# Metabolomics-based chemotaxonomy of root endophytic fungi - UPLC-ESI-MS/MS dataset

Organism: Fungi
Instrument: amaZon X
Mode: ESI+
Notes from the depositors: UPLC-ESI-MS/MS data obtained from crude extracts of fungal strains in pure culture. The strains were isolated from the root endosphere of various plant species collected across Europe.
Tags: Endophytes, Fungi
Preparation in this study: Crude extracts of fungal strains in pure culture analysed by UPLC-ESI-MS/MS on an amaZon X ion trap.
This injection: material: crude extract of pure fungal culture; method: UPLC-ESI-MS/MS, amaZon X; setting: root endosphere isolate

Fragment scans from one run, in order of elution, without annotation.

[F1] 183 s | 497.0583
211.0753;8
233.9470;10
333.0653;16
334.0903;100
335.0554;47
336.1120;44
385.6775;9
450.1618;17
450.9904;18
452.1512;8
469.2916;12
469.9995;12
470.3836;12
471.3385;19
471.9758;10
478.9784;12
479.9844;15
485.4595;9

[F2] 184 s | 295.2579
107.0218;14
181.0216;10
189.1468;10
197.1016;13
231.0866;33
237.9702;9
239.1020;29
240.9594;10
243.0531;9
247.0231;9
248.0475;13
249.1240;16
258.0547;11
275.9281;10
276.7283;10
277.0568;100
278.1540;26
283.2415;15

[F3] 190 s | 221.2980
104.1153;100
111.1010;57
145.0531;64
149.0831;38
150.0218;23
162.9592;24
165.0214;46
175.0994;69
177.0216;23
178.1466;33
179.0216;32
185.0533;37
188.9594;63
190.9303;61
197.9313;18
198.9594;42
203.0912;50
203.9033;38

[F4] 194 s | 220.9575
104.0218;47
104.9375;30
135.1160;18
149.0218;97
159.1710;100
161.0840;56
173.0518;18
175.1160;38
178.2077;19
191.0570;62
192.9618;92
193.8968;42
201.1190;49
202.0218;37
203.1914;29
203.9344;43
204.2465;28
205.0839;23

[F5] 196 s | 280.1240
120.0515;4
153.0646;22
180.0160;100
180.9531;5
182.0815;15
192.0599;4
219.9335;4
225.0533;4
230.1059;4
234.9085;8
248.9098;5
251.0880;5
252.1312;8
261.1534;8
263.1177;10

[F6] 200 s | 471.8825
224.0463;17
233.9174;25
262.0546;31
310.1413;55
338.1557;18
345.2325;18
367.0740;17
374.0552;23
398.0697;21
424.1487;29
426.0750;18
426.9736;20
442.0297;100
443.1657;23
444.0983;42
445.1797;52
454.1117;21
454.9877;18

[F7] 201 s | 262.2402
135.9255;13
149.0288;13
157.9634;48
159.9881;16
175.9740;38
176.8406;23
187.1161;16
189.9319;48
203.8918;77
216.8967;23
217.9405;100
227.0552;24
232.0750;15
233.0536;14
233.9609;84
234.9954;46
245.1084;18
246.0381;12

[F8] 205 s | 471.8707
233.9769;51
261.9518;41
308.1358;27
310.1210;92
338.1639;25
386.9391;29
410.9843;28
414.0400;22
424.0504;37
425.9626;24
430.0197;22
442.0986;100
444.1455;65
445.1865;51
447.9350;29
451.9630;52
453.0307;27
455.0281;39

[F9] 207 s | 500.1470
233.9379;55
337.0870;72
338.1423;97
339.2278;72
400.0261;31
438.3359;27
439.2135;30
454.1956;31
454.9918;62
456.9565;28
463.1333;30
472.1417;85
472.4132;27
473.2146;100
475.3185;28
481.0181;28
482.0428;76
483.0100;41

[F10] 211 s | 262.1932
102.0847;9
105.1179;8
136.0842;16
141.9598;15
157.9584;66
158.9255;12
172.9034;8
175.9874;40
176.9478;13
189.9581;27
203.9557;70
217.9141;49
221.9379;11
233.0049;10
233.9163;100
234.9773;66
243.0363;17
244.9997;13

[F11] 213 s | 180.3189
107.1013;16
117.0178;6
134.0217;32
137.0728;49
151.0210;29
153.1455;75
160.9496;66
161.9250;48
162.0898;28
162.9006;100
163.0952;7

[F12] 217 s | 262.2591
157.9785;75
175.0448;11
175.9724;49
189.1742;14
189.9709;41
190.7931;10
193.0507;13
203.9178;100
204.9163;21
215.0364;10
216.9518;22
217.1136;13
217.9408;83
233.0307;30
233.9339;68
234.9456;32
243.0993;28
244.1323;19

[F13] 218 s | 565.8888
325.0282;26
472.9623;27
502.1033;25
503.0909;37
506.9426;24
518.1099;24
520.0643;25
520.9855;40
529.9769;27
530.9321;27
534.9127;25
537.3109;26
546.0544;39
546.9902;45
548.0365;100
549.1586;31
555.3579;26
556.8549;25

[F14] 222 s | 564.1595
280.9157;37
338.0152;72
355.9127;41
384.8660;39
501.0419;64
504.1104;63
516.9402;45
517.9950;100
518.9111;84
519.6941;45
528.0234;61
540.4113;42
545.0033;96
546.1019;69
546.8940;56
547.1101;45
548.0857;66
556.4048;54

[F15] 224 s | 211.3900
112.1448;21
129.0840;13
142.0219;16
153.0073;23
164.1466;12
166.0617;16
168.0742;37
175.1435;30
177.9279;17
181.0216;25
182.0549;17
183.1095;23
188.0215;17
188.8030;14
192.0748;100
193.0845;96
195.1155;14
207.9912;25

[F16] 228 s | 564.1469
338.0518;50
493.1800;32
499.9258;44
501.1323;53
501.9933;64
516.0852;34
516.9125;35
518.0728;58
519.2076;63
526.9365;41
528.0229;64
538.0581;35
544.9036;79
545.1780;53
545.9879;100
546.8113;60
547.0848;87
553.3777;37

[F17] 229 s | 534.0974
342.8757;27
402.0530;30
430.1304;22
461.0190;22
470.1092;21
471.0005;20
472.0457;39
473.0821;24
487.8781;27
489.0589;21
506.2406;38
512.9877;25
514.9335;57
516.0794;100
517.0506;51
518.1107;31
524.3389;21
532.2704;20

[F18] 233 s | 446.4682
232.1306;20
234.0334;23
371.8465;25
372.0722;23
374.0732;21
385.0764;25
385.9883;28
388.1391;29
400.0985;35
400.9549;46
403.9374;30
409.0995;33
411.1310;22
417.0343;33
427.0104;72
428.2387;100
429.0331;55
430.1932;47

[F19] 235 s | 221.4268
107.1463;12
110.0219;19
111.0042;100
121.9594;11
135.0841;10
136.9907;7
149.1110;49
153.0262;27
177.1064;39
179.0497;8
185.1153;13
191.1159;14
193.0908;37
196.8656;12
197.8988;16
202.0842;9
203.1375;30
206.1066;20

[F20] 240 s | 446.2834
210.1203;20
248.1342;22
373.0839;26
383.0262;38
387.0693;23
399.0624;47
416.8951;25
417.0910;21
417.9626;46
418.1641;22
419.1372;26
427.1416;44
428.0851;100
429.0363;46
429.3146;25
430.1555;32
435.9874;26
437.0914;20

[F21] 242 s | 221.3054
111.0250;67
115.0218;15
122.1465;15
133.0527;13
147.1779;12
148.9903;11
150.0219;29
151.1661;16
153.0528;13
157.0526;11
159.1771;11
176.1149;16
177.0997;17
185.0533;17
188.8968;11
193.0344;16
203.0582;100
203.9917;12

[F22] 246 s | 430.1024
207.1421;19
310.1329;13
314.1182;13
383.0362;14
383.9879;15
384.9209;13
393.1024;17
394.2406;20
395.2231;13
398.2226;18
400.9875;15
402.1387;35
402.9948;15
410.1196;39
411.0181;30
412.2249;100
413.0850;39
428.4199;31

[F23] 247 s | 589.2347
334.0802;38
404.0007;47
429.9775;31
461.0427;93
471.1671;40
498.0058;30
525.0980;54
526.0065;64
542.1187;38
543.1361;43
544.9130;44
552.0097;30
569.9500;100
570.5210;52
571.0392;48
571.9669;79
572.1932;53
573.2184;28

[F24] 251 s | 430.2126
270.1807;50
331.0772;17
334.1253;15
338.1748;20
365.0484;15
366.1569;18
370.0001;19
384.1049;42
384.9590;17
386.1554;27
399.0351;20
401.0416;19
407.0118;19
411.2257;42
411.9617;19
412.2623;63
413.0775;60
428.2403;100

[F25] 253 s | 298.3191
180.0674;36
197.0971;11
254.1307;13
262.1412;6
268.2186;6
279.1223;30
280.1185;100
281.0511;10

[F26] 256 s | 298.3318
153.1574;5
236.1410;18
254.1417;100
255.1385;12
280.1379;38
281.1849;7

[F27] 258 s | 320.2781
190.9906;8
198.9968;9
219.1080;10
227.0361;39
240.9925;9
243.1754;11
245.0383;54
257.0433;12
262.0298;27
267.0528;12
275.0792;16
276.1223;100
277.0591;10
285.1216;46
289.9928;10
301.1599;24
302.0334;13
303.1324;19

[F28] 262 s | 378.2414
171.9727;5
191.0545;5
207.9979;6
216.0138;12
216.9864;6
234.9724;9
288.9375;5
290.1420;5
305.0735;5
322.0480;7
331.0534;7
333.1298;6
334.1135;100
335.1149;26
346.9978;10
349.0167;6
350.0488;39
351.1284;6

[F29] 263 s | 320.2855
201.1151;16
225.0752;16
227.0167;100
238.9975;15
243.0961;22
245.0435;97
261.0324;19
261.9506;14
267.1163;14
273.0538;16
275.1997;16
276.0919;19
283.0371;13
285.0747;77
290.0894;27
301.1503;49
302.1028;26
303.0848;42

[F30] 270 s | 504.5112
205.1415;11
249.0241;8
371.1191;5
459.2201;61
460.2437;10
469.1162;13
485.1227;5
486.1202;7
486.7664;5
487.1759;100
488.2242;22
489.1355;6
